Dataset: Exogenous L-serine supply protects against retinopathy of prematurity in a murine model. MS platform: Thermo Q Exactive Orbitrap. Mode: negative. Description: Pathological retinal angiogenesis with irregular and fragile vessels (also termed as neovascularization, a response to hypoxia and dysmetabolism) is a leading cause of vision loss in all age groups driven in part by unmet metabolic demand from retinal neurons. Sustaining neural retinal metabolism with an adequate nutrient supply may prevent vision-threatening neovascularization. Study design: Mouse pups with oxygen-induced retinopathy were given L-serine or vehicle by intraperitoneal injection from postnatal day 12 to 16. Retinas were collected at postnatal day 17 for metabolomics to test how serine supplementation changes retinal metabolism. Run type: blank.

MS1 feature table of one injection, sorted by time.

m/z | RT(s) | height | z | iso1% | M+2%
134.0456 | 1696 | 7.4e3 | - | - | -
93.0081 | 1697 | 6.6e3 | - | - | -
154.9813 | 1700 | 1.4e4 | - | - | -
221.9446 | 1700 | 5.2e3 | - | - | -
216.9203 | 1703 | 1.6e4 | - | - | -
171.0663 | 1703 | 9.7e3 | - | - | -
84.0190 | 1703 | 5.8e3 | - | - | -
108.0553 | 1703 | 5.8e3 | - | - | -
196.9425 | 1706 | 5.7e3 | - | - | -
175.0610 | 1707 | 8.5e3 | - | - | -
180.9900 | 1713 | 6.9e3 | - | - | -
88.4873 | 1714 | 6.3e3 | - | - | -
205.0712 | 1714 | 5.1e3 | - | - | -
161.0452 | 1715 | 8.4e3 | - | - | -
127.0498 | 1715 | 6.8e3 | - | - | -
121.0198 | 1715 | 5.4e3 | - | - | -
120.0189 | 1717 | 2.6e4 | - | - | -
175.0610 | 1717 | 1.1e4 | - | - | -
187.0611 | 1717 | 8.2e3 | - | - | -
216.9203 | 1718 | 1.5e4 | - | - | -
134.0457 | 1718 | 7.5e3 | - | - | -
191.0924 | 1718 | 5.2e3 | - | - | -
149.0455 | 1719 | 9.6e3 | - | - | -
118.9407 | 1719 | 5.5e3 | - | - | -
280.9962 | 1722 | 1.0e4 | - | - | -
161.0454 | 1722 | 9.2e3 | - | - | -
172.9979 | 1725 | 2.5e4 | - | - | -
78.3836 | 1728 | 6.0e3 | - | - | -
88.4880 | 1729 | 5.5e3 | - | - | -
216.9203 | 1730 | 1.4e4 | - | - | -
149.0454 | 1732 | 9.3e3 | - | - | -
175.0611 | 1733 | 1.1e4 | - | - | -
172.9147 | 1736 | 2.8e4 | - | - | -
84.7055 | 1736 | 6.9e3 | - | - | -
93.0001 | 1736 | 6.5e3 | - | - | -
214.0721 | 1736 | 6.2e3 | - | - | -
196.9426 | 1737 | 5.2e3 | - | - | -
176.9278 | 1740 | 2.6e4 | - | - | -
196.0529 | 1740 | 6.5e3 | - | - | -
205.0714 | 1740 | 6.4e3 | - | - | -
